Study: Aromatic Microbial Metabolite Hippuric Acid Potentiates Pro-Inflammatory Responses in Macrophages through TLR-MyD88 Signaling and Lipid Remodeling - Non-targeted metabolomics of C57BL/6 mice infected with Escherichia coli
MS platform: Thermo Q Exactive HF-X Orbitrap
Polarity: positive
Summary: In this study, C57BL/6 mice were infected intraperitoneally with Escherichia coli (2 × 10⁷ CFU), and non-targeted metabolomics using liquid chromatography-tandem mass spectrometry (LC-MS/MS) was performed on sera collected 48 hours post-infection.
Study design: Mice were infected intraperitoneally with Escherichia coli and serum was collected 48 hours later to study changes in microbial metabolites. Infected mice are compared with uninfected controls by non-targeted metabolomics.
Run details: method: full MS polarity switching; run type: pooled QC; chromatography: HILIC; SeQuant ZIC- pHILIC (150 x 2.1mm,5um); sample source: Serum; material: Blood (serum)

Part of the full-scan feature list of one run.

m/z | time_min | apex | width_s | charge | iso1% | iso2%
145.050 | 9.55 | 2.3e6 | 9 | - | - | -
106.087 | 9.55 | 1.9e6 | 14 | - | - | -
374.145 | 9.55 | 1.1e6 | 9 | - | - | -
195.003 | 9.55 | 8.3e5 | 9 | - | - | -
85.029 | 9.55 | 7.7e5 | 10 | - | - | -
163.061 | 9.55 | 4.1e5 | 10 | - | - | -
250.999 | 9.55 | 3.2e5 | 8 | - | - | -
127.076 | 9.55 | 2.8e5 | 17 | - | - | -
173.022 | 9.57 | 5.0e6 | 9 | - | - | -
198.085 | 9.57 | 3.8e6 | 5 | - | - | -
138.059 | 9.57 | 1.1e6 | 17 | - | - | -
190.048 | 9.57 | 5.8e5 | 6 | - | - | -
280.163 | 9.57 | 5.6e5 | 262 | - | - | -
140.011 | 9.57 | 4.9e5 | 9 | - | - | -
230.992 | 9.57 | 3.8e5 | 11 | - | - | -
188.056 | 9.57 | 3.2e5 | 16 | - | - | -
259.093 | 9.57 | 3.1e5 | 8 | - | - | -
139.056 | 9.59 | 2.2e6 | 17 | - | - | -
195.088 | 9.59 | 7.6e5 | 399 | - | - | -
172.097 | 9.59 | 4.4e5 | 132 | - | - | -
69.029 | 9.59 | 3.3e5 | 10 | - | - | -
383.218 | 9.59 | 2.8e5 | 82 | - | - | -
135.042 | 9.60 | 8.5e5 | 17 | - | - | -
130.098 | 9.60 | 6.1e5 | 10 | - | - | -
200.104 | 9.60 | 5.7e5 | 10 | - | - | -
158.093 | 9.60 | 5.6e5 | 10 | - | - | -
175.426 | 9.60 | 3.5e5 | 10 | - | - | -
176.785 | 9.60 | 3.2e5 | 10 | - | - | -
212.106 | 9.60 | 2.9e5 | 27 | - | - | -
642.326 | 9.60 | 2.7e5 | 18 | 3 | 122 | -
116.071 | 9.62 | 5.8e6 | 10 | 1 | 4 | -
88.076 | 9.62 | 5.4e6 | 6 | - | - | -
351.199 | 9.62 | 4.4e6 | 7 | 1 | 13 | -
177.101 | 9.62 | 4.3e6 | 11 | 1 | 7 | -
114.055 | 9.62 | 3.2e6 | 11 | 1 | 7 | -
115.087 | 9.62 | 2.2e6 | 12 | - | - | -
70.065 | 9.62 | 2.0e6 | 10 | - | - | -
298.102 | 9.62 | 1.6e6 | 8 | - | - | -
387.191 | 9.62 | 6.7e5 | 11 | - | - | -
212.103 | 9.62 | 5.0e5 | 28 | - | - | -
332.157 | 9.62 | 4.0e5 | 10 | - | - | -
101.024 | 9.62 | 3.1e5 | 10 | - | - | -
277.117 | 9.62 | 2.8e5 | 9 | - | - | -
332.186 | 9.62 | 2.8e5 | 17 | - | - | -
198.085 | 9.64 | 5.7e6 | 7 | 1 | 6 | -
59.061 | 9.64 | 5.1e6 | 3 | - | - | -
133.098 | 9.64 | 1.8e6 | 10 | - | - | -
160.074 | 9.64 | 9.4e5 | 11 | - | - | -
141.066 | 9.64 | 7.2e5 | 12 | - | - | -
214.059 | 9.64 | 5.4e5 | 9 | - | - | -
142.050 | 9.64 | 5.3e5 | 12 | - | - | -
159.061 | 9.64 | 4.8e5 | 8 | - | - | -
246.145 | 9.64 | 3.0e5 | 7 | - | - | -
257.150 | 9.64 | 2.8e5 | 96 | - | - | -
176.097 | 9.66 | 1.1e6 | 10 | - | - | -
176.112 | 9.66 | 6.7e5 | 9 | - | - | -
176.094 | 9.66 | 5.8e5 | 7 | - | - | -
95.061 | 9.66 | 5.3e5 | 120 | - | - | -
332.193 | 9.66 | 4.0e5 | 8 | - | - | -
220.067 | 9.66 | 3.1e5 | 9 | - | - | -
174.113 | 9.66 | 3.0e5 | 299 | - | - | -
254.081 | 9.66 | 2.8e5 | 11 | - | - | -
176.106 | 9.68 | 3.2e6 | 9 | 1 | 21 | -
195.123 | 9.68 | 2.1e6 | 43 | - | - | -
305.146 | 9.68 | 2.1e6 | 10 | 1 | 13 | -
176.110 | 9.68 | 1.1e6 | 10 | - | - | -
159.080 | 9.68 | 8.6e5 | 10 | - | - | -
133.086 | 9.68 | 3.6e5 | 43 | - | - | -
135.102 | 9.70 | 6.8e6 | 24 | - | - | -
692.507 | 9.70 | 4.0e5 | 5 | - | - | -
88.076 | 9.72 | 5.3e6 | 11 | - | - | -
360.151 | 9.72 | 3.3e5 | 20 | - | - | -
188.032 | 9.72 | 2.9e5 | 7 | - | - | -
255.065 | 9.74 | 1.5e6 | 9 | - | - | -
171.006 | 9.74 | 4.2e5 | 10 | - | - | -
313.176 | 9.75 | 3.5e5 | 172 | - | - | -
119.086 | 9.75 | 3.2e5 | 128 | - | - | -
118.087 | 9.77 | 6.0e6 | 17 | - | - | -
692.331 | 9.77 | 5.8e5 | 9 | - | - | -
134.082 | 9.77 | 5.8e5 | 11 | - | - | -
111.056 | 9.77 | 3.7e5 | 105 | - | - | -
365.106 | 9.77 | 3.4e5 | 15 | - | - | -
239.140 | 9.79 | 4.6e6 | 65 | - | - | -
190.108 | 9.79 | 2.3e6 | 353 | - | - | -
191.067 | 9.79 | 1.7e6 | 8 | - | - | -
212.044 | 9.79 | 1.6e6 | 8 | 1 | 12 | -
270.101 | 9.79 | 8.6e5 | 9 | 1 | 25 | -
277.140 | 9.79 | 4.5e5 | 8 | - | - | -
683.737 | 9.79 | 2.8e5 | 11 | - | - | -
59.061 | 9.81 | 4.4e6 | 11 | - | - | -
249.046 | 9.83 | 5.1e6 | 5 | - | - | -
692.448 | 9.85 | 4.3e5 | 11 | - | - | -
172.072 | 9.87 | 3.3e5 | 14 | - | - | -
735.537 | 9.87 | 3.3e5 | 8 | - | - | -
263.014 | 9.89 | 2.5e6 | 10 | 1 | 6 | 9
175.083 | 9.89 | 2.2e6 | 9 | - | - | -
245.039 | 9.89 | 9.0e5 | 10 | - | - | -
278.988 | 9.89 | 3.6e5 | 9 | - | - | -
692.212 | 9.89 | 2.9e5 | 17 | - | - | -
735.413 | 9.89 | 2.7e5 | 10 | - | - | -
